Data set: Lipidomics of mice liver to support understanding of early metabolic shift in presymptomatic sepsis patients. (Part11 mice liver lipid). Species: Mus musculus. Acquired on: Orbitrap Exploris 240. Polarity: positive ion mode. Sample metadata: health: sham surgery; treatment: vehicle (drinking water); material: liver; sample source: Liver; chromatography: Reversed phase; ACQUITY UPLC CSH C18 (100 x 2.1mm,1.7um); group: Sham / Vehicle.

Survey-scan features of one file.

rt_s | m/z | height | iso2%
580 | 901.575 | 1.0e6 | -
580 | 770.605 | 5.8e5 | -
581 | 895.558 | 1.1e6 | -
581 | 1261.377 | 9.2e5 | -
581 | 769.556 | 8.8e5 | -
581 | 794.599 | 6.8e5 | -
581 | 1234.869 | 5.3e5 | -
581 | 1226.885 | 1.4e6 | -
581 | 424.778 | 1.4e6 | -
581 | 1216.823 | 9.8e5 | -
581 | 1106.172 | 7.4e5 | -
581 | 1276.365 | 7.3e5 | -
581 | 651.532 | 6.2e5 | -
581 | 790.558 | 5.7e5 | -
581 | 1237.882 | 5.1e5 | -
582 | 202.653 | 1.6e6 | -
582 | 829.576 | 1.5e6 | -
582 | 202.904 | 9.5e5 | -
582 | 202.647 | 8.7e5 | -
582 | 924.268 | 7.5e5 | -
582 | 1236.839 | 6.7e5 | -
582 | 227.450 | 6.0e5 | -
582 | 202.898 | 5.7e5 | -
583 | 876.503 | 7.5e5 | -
583 | 202.775 | 4.8e5 | -
583 | 820.549 | 1.7e6 | -
583 | 865.640 | 1.3e6 | -
583 | 926.266 | 7.2e5 | -
583 | 834.089 | 3.5e5 | -
584 | 1225.348 | 1.1e6 | -
584 | 925.272 | 7.4e5 | -
584 | 1229.858 | 6.1e5 | -
584 | 830.502 | 1.4e6 | -
584 | 425.280 | 5.9e5 | -
584 | 890.539 | 5.0e5 | -
584 | 864.072 | 4.8e5 | -
585 | 824.555 | 1.1e6 | -
585 | 883.686 | 9.7e5 | -
585 | 899.184 | 7.9e5 | -
585 | 917.556 | 7.0e5 | -
585 | 868.657 | 6.1e5 | -
586 | 1226.376 | 7.0e5 | -
586 | 242.121 | 2.3e5 | -
587 | 966.560 | 8.6e5 | -
587 | 890.281 | 5.5e5 | -
587 | 854.635 | 3.1e5 | -
587 | 918.560 | 3.1e5 | -
588 | 950.247 | 7.4e5 | -
588 | 825.557 | 4.2e5 | -
588 | 962.539 | 4.0e5 | -
588 | 892.285 | 3.7e5 | -
588 | 900.185 | 3.6e5 | -
588 | 920.200 | 2.2e5 | -
588 | 813.558 | 2.2e5 | -
588 | 874.571 | 6.9e5 | -
588 | 819.281 | 2.4e5 | -
588 | 878.158 | 2.2e5 | -
589 | 922.217 | 1.9e6 | 80
589 | 858.599 | 1.6e6 | 17
589 | 994.559 | 5.5e5 | -
589 | 222.113 | 2.5e5 | -
590 | 936.232 | 7.0e5 | 83
590 | 951.252 | 6.2e5 | -
590 | 371.241 | 5.1e5 | -
590 | 389.397 | 3.2e5 | -
590 | 236.168 | 2.2e5 | -
590 | 952.248 | 6.4e5 | 33
590 | 915.117 | 4.2e5 | -
590 | 583.514 | 2.2e5 | -
591 | 587.464 | 7.0e5 | -
591 | 603.439 | 6.5e5 | 16
591 | 917.116 | 3.1e5 | -
591 | 900.138 | 2.0e5 | -
591 | 901.138 | 1.9e5 | -
592 | 1044.202 | 4.1e5 | 96
592 | 850.250 | 2.2e5 | -
592 | 610.540 | 2.3e5 | -
593 | 582.509 | 5.3e5 | -
593 | 288.922 | 2.5e5 | -
594 | 274.274 | 2.1e5 | -
594 | 282.905 | 3.0e5 | -
594 | 350.893 | 2.2e5 | -
595 | 815.215 | 2.0e5 | -
595 | 1072.234 | 1.7e5 | -
598 | 214.918 | 2.3e5 | -
598 | 862.633 | 2.7e5 | -
599 | 723.533 | 2.7e5 | -
600 | 1002.246 | 2.4e5 | -
600 | 751.549 | 2.1e5 | -
601 | 848.616 | 9.0e5 | -
601 | 848.557 | 4.9e5 | -
601 | 701.409 | 2.7e5 | -
601 | 716.436 | 2.6e5 | -
601 | 790.535 | 2.6e5 | -
601 | 350.254 | 2.4e5 | -
601 | 740.519 | 1.8e5 | -
602 | 1006.526 | 2.4e5 | -
602 | 388.254 | 2.4e5 | -
602 | 748.587 | 7.9e5 | -
602 | 971.561 | 6.1e5 | -
602 | 821.582 | 3.9e5 | -
603 | 1240.867 | 6.5e5 | -
603 | 841.582 | 4.9e5 | -
603 | 789.561 | 3.6e5 | -
603 | 750.542 | 3.3e5 | -
603 | 540.445 | 2.3e5 | -
604 | 938.538 | 1.1e6 | -
604 | 866.543 | 7.3e5 | 80
604 | 855.574 | 6.6e5 | -
604 | 799.093 | 6.4e5 | -
604 | 871.053 | 4.2e5 | -
604 | 238.099 | 2.7e5 | -
604 | 371.101 | 2.5e5 | -
604 | 794.606 | 7.7e5 | -
604 | 873.560 | 6.8e5 | -
604 | 860.523 | 5.7e5 | -
604 | 1200.378 | 4.7e5 | -
604 | 1020.538 | 4.0e5 | -
604 | 834.553 | 3.6e5 | -
604 | 749.591 | 3.3e5 | -
605 | 1190.389 | 1.5e6 | -
605 | 942.559 | 1.4e6 | -
605 | 203.086 | 1.2e6 | -
605 | 1226.381 | 8.7e5 | -
605 | 1192.385 | 6.9e5 | -
605 | 1239.870 | 6.3e5 | -
605 | 944.565 | 6.0e5 | -
605 | 1249.375 | 5.3e5 | -
605 | 1263.351 | 4.9e5 | -
605 | 227.450 | 4.0e5 | -
605 | 817.575 | 4.0e5 | -
605 | 1259.353 | 3.8e5 | -
605 | 1228.844 | 3.6e5 | -
606 | 412.778 | 1.2e6 | -
606 | 839.569 | 1.2e6 | -
606 | 1232.363 | 7.9e5 | -
606 | 1241.353 | 5.3e5 | -
606 | 892.545 | 5.2e5 | -
606 | 874.572 | 5.0e5 | -
606 | 1215.385 | 4.1e5 | -
606 | 1003.530 | 3.3e5 | -
606 | 832.083 | 3.2e5 | -
606 | 760.234 | 3.2e5 | -
606 | 1224.377 | 1.8e6 | -
606 | 798.596 | 1.8e6 | -
606 | 1201.379 | 1.4e6 | -
606 | 1191.888 | 1.0e6 | -
606 | 1198.375 | 1.0e6 | -
606 | 859.691 | 8.1e5 | -
606 | 906.549 | 7.3e5 | -
606 | 854.576 | 5.8e5 | -
606 | 807.576 | 4.7e5 | -
607 | 1191.388 | 1.9e6 | -
607 | 1225.883 | 1.8e6 | -
607 | 1248.367 | 6.1e5 | -
607 | 928.529 | 5.2e5 | -
607 | 1258.854 | 3.6e5 | -
607 | 484.384 | 3.4e5 | -
607 | 970.558 | 1.0e6 | -
607 | 1199.876 | 8.1e5 | -
607 | 413.279 | 6.9e5 | -
607 | 1263.854 | 6.6e5 | -
607 | 945.572 | 6.5e5 | -
607 | 784.585 | 5.8e5 | -
607 | 726.538 | 5.6e5 | -
607 | 1013.563 | 5.5e5 | -
607 | 1266.855 | 5.0e5 | -
607 | 477.756 | 4.5e5 | -
607 | 1006.166 | 3.3e5 | -
608 | 943.564 | 9.5e5 | -
608 | 893.559 | 8.4e5 | -
608 | 807.076 | 6.8e5 | -
608 | 907.556 | 5.6e5 | -
608 | 1000.514 | 4.4e5 | -
608 | 1006.526 | 3.1e5 | -
608 | 1068.505 | 3.1e5 | -
608 | 1004.529 | 2.8e5 | -
608 | 468.389 | 2.7e5 | -
609 | 844.653 | 6.6e5 | -
609 | 939.541 | 6.5e5 | -
609 | 740.517 | 6.1e5 | -
609 | 1040.306 | 2.7e5 | -
609 | 526.432 | 3.1e5 | -
610 | 720.546 | 7.3e5 | -
610 | 1012.266 | 5.8e5 | 97
610 | 1449.092 | 4.7e5 | -
610 | 482.405 | 2.5e5 | -
610 | 388.254 | 2.3e5 | -
611 | 1399.073 | 3.2e5 | -
611 | 440.358 | 1.8e5 | -
611 | 1451.095 | 2.1e5 | -
612 | 788.482 | 2.2e5 | -
612 | 245.100 | 1.8e5 | -
613 | 700.588 | 5.7e5 | -
613 | 686.572 | 1.8e6 | 14
613 | 650.572 | 3.0e5 | -
614 | 629.455 | 1.4e6 | -
614 | 613.481 | 1.4e6 | -
614 | 636.556 | 6.4e5 | -
614 | 1074.236 | 2.9e5 | -
615 | 615.488 | 1.8e5 | -
615 | 1044.203 | 1.9e6 | 95
616 | 1100.267 | 4.4e5 | 102
616 | 1072.233 | 3.9e5 | -
616 | 288.922 | 3.0e5 | -
616 | 1075.230 | 2.0e5 | -
617 | 282.905 | 2.8e5 | -
617 | 214.918 | 2.4e5 | -
617 | 350.893 | 2.0e5 | -
620 | 630.458 | 5.5e5 | -
620 | 857.146 | 2.2e5 | -
620 | 637.480 | 2.2e5 | -
621 | 954.280 | 2.3e5 | -
621 | 1004.444 | 2.1e5 | -
621 | 797.053 | 2.0e5 | -
621 | 805.283 | 2.0e5 | -
621 | 371.241 | 7.7e5 | -
621 | 832.580 | 6.3e5 | -
621 | 424.363 | 2.2e5 | -
621 | 396.332 | 1.9e5 | -
621 | 528.411 | 1.7e5 | -
622 | 812.518 | 1.3e6 | -
622 | 874.487 | 9.9e5 | -
622 | 689.513 | 6.0e5 | -
622 | 891.283 | 3.2e5 | -
622 | 855.150 | 3.0e5 | -
622 | 942.477 | 3.0e5 | -
622 | 432.279 | 2.0e5 | -
622 | 1107.168 | 1.8e5 | -
623 | 802.283 | 5.2e5 | -
623 | 803.285 | 4.3e5 | -
623 | 712.586 | 3.3e5 | -
623 | 798.598 | 3.1e5 | -
623 | 632.525 | 2.4e5 | -
623 | 338.342 | 2.1e5 | -
623 | 223.064 | 1.7e5 | -
623 | 614.484 | 7.0e5 | -
623 | 860.237 | 4.0e5 | -
623 | 867.470 | 2.8e5 | -
623 | 858.513 | 2.2e5 | -
624 | 877.269 | 6.5e5 | 43
624 | 705.486 | 5.0e5 | -
624 | 1201.769 | 2.6e5 | -
625 | 1182.792 | 1.0e6 | -
625 | 1193.784 | 4.7e5 | -
625 | 870.600 | 4.2e5 | -
625 | 784.582 | 4.1e5 | -
625 | 791.583 | 2.9e5 | -
625 | 835.273 | 2.7e5 | -
625 | 718.575 | 2.0e6 | -
625 | 852.507 | 1.5e6 | -
625 | 685.558 | 1.1e6 | -
625 | 359.028 | 5.5e5 | -
625 | 371.101 | 3.2e5 | -
625 | 631.457 | 2.5e5 | -
626 | 787.529 | 2.1e6 | -
626 | 817.192 | 2.0e6 | 66
626 | 842.646 | 1.8e6 | -
626 | 745.622 | 1.4e6 | -
626 | 876.267 | 8.2e5 | -
626 | 1104.169 | 6.1e5 | -
626 | 861.239 | 3.2e5 | -
626 | 242.121 | 2.6e5 | -
627 | 1172.804 | 6.2e5 | -
627 | 827.628 | 5.3e5 | -
627 | 837.618 | 5.1e5 | -
627 | 708.470 | 4.0e5 | -
627 | 890.280 | 3.4e5 | -
627 | 684.556 | 2.0e6 | -
627 | 627.534 | 1.6e6 | -
627 | 203.086 | 1.6e6 | -
627 | 853.508 | 9.3e5 | -
627 | 836.531 | 4.7e5 | -
627 | 966.253 | 4.4e5 | -
627 | 403.754 | 4.1e5 | -
627 | 734.570 | 3.9e5 | -
627 | 1190.777 | 3.8e5 | -
627 | 285.010 | 3.7e5 | -
627 | 690.516 | 3.1e5 | -
628 | 769.649 | 1.5e6 | -
628 | 766.582 | 8.4e5 | -
628 | 964.254 | 8.3e5 | -
628 | 999.180 | 7.7e5 | -
628 | 299.062 | 7.3e5 | -
628 | 771.635 | 5.9e5 | -
628 | 1164.308 | 4.4e5 | -
628 | 227.451 | 3.7e5 | -
628 | 249.826 | 2.7e5 | -
629 | 1040.335 | 2.0e6 | 97
629 | 999.153 | 1.1e6 | -
629 | 1182.294 | 9.3e5 | -
629 | 746.558 | 7.7e5 | -
629 | 778.588 | 6.8e5 | -
629 | 813.522 | 6.7e5 | -
629 | 355.070 | 6.3e5 | -
629 | 523.450 | 6.3e5 | -
629 | 1025.300 | 5.8e5 | -
629 | 1173.310 | 4.1e5 | -
629 | 249.575 | 2.7e5 | -
629 | 751.562 | 1.7e6 | -
629 | 748.586 | 1.7e6 | -
629 | 788.534 | 1.4e6 | -
629 | 1430.999 | 1.2e6 | 47
629 | 1059.348 | 1.2e6 | -
629 | 999.425 | 9.4e5 | -
629 | 1345.938 | 5.5e5 | -
629 | 740.557 | 5.1e5 | -
630 | 1171.300 | 1.1e6 | -
630 | 1006.284 | 9.1e5 | -
630 | 1032.315 | 4.8e5 | -
630 | 268.978 | 4.6e5 | -
630 | 936.460 | 4.3e5 | -
631 | 965.249 | 9.2e5 | -
631 | 236.168 | 3.6e5 | -
631 | 745.556 | 1.8e6 | -
631 | 784.585 | 1.6e6 | -
631 | 666.462 | 1.5e6 | -
631 | 1020.220 | 8.7e5 | -
631 | 1193.277 | 3.5e5 | -
631 | 766.540 | 3.0e5 | -
632 | 797.625 | 9.1e5 | -
632 | 963.253 | 7.7e5 | -
632 | 752.564 | 7.3e5 | -
632 | 1370.957 | 6.7e5 | -
632 | 1194.286 | 4.4e5 | -
632 | 267.211 | 3.4e5 | -
632 | 331.248 | 3.4e5 | -
632 | 838.524 | 3.1e5 | -
632 | 686.570 | 2.0e5 | -
633 | 1019.215 | 7.7e5 | -
633 | 695.498 | 6.2e5 | -
633 | 721.507 | 5.7e5 | -
633 | 839.628 | 2.6e5 | -
633 | 848.508 | 6.4e5 | -
634 | 820.621 | 1.5e6 | -
634 | 796.622 | 1.0e6 | -
634 | 842.475 | 3.7e5 | -
634 | 942.477 | 2.8e5 | -
634 | 565.353 | 2.1e5 | -
634 | 238.099 | 1.8e5 | -
634 | 694.497 | 1.2e6 | -
634 | 371.240 | 8.6e5 | -
634 | 703.414 | 7.6e5 | -
634 | 1039.313 | 6.4e5 | -
634 | 1044.202 | 5.9e5 | -
634 | 708.592 | 2.6e5 | -
635 | 816.550 | 4.1e5 | -
635 | 679.471 | 3.0e5 | -
636 | 937.462 | 2.0e5 | -
636 | 223.064 | 2.0e5 | -
636 | 540.453 | 7.7e5 | -
637 | 562.518 | 2.9e5 | -
640 | 984.236 | 1.6e6 | 81
640 | 540.535 | 5.2e5 | -
640 | 790.610 | 4.8e5 | -
640 | 1012.263 | 1.9e5 | 103
645 | 825.619 | 5.4e5 | -
647 | 824.615 | 9.0e5 | -
648 | 826.623 | 1.8e5 | -
650 | 629.453 | 2.5e5 | -
651 | 804.492 | 2.4e5 | -
651 | 720.590 | 2.1e6 | 11
651 | 1256.003 | 1.8e6 | 41
651 | 834.220 | 1.3e6 | 66
651 | 617.514 | 6.8e5 | 16
651 | 613.481 | 3.7e5 | -
651 | 648.555 | 3.3e5 | -
651 | 789.522 | 3.2e5 | -
651 | 608.525 | 3.1e5 | -
651 | 862.631 | 2.4e5 | -
651 | 912.456 | 2.4e5 | -
651 | 599.502 | 2.2e5 | -
651 | 337.273 | 2.2e5 | -
651 | 701.465 | 2.0e5 | -
652 | 690.603 | 7.9e5 | -
652 | 828.506 | 5.7e5 | -
652 | 822.637 | 4.9e5 | -
652 | 660.556 | 3.5e5 | -
652 | 683.502 | 1.8e5 | -
652 | 818.478 | 1.8e5 | -
653 | 675.567 | 3.1e5 | -
653 | 862.252 | 2.8e5 | 62
653 | 222.112 | 2.6e5 | -
653 | 603.535 | 1.8e5 | -
653 | 661.553 | 4.8e5 | -
653 | 1488.101 | 4.5e5 | 44
653 | 918.474 | 2.2e5 | -
653 | 858.597 | 1.9e5 | -
654 | 834.599 | 1.3e6 | -
654 | 794.607 | 1.1e6 | -
654 | 371.241 | 6.6e5 | -
654 | 788.518 | 6.5e5 | -
654 | 850.488 | 5.0e5 | -
654 | 691.607 | 4.4e5 | -
654 | 817.644 | 4.1e5 | -
654 | 829.509 | 2.9e5 | -
654 | 203.086 | 2.5e5 | -
654 | 896.569 | 1.7e5 | -
655 | 782.504 | 4.5e5 | 20
655 | 850.571 | 2.8e5 | -
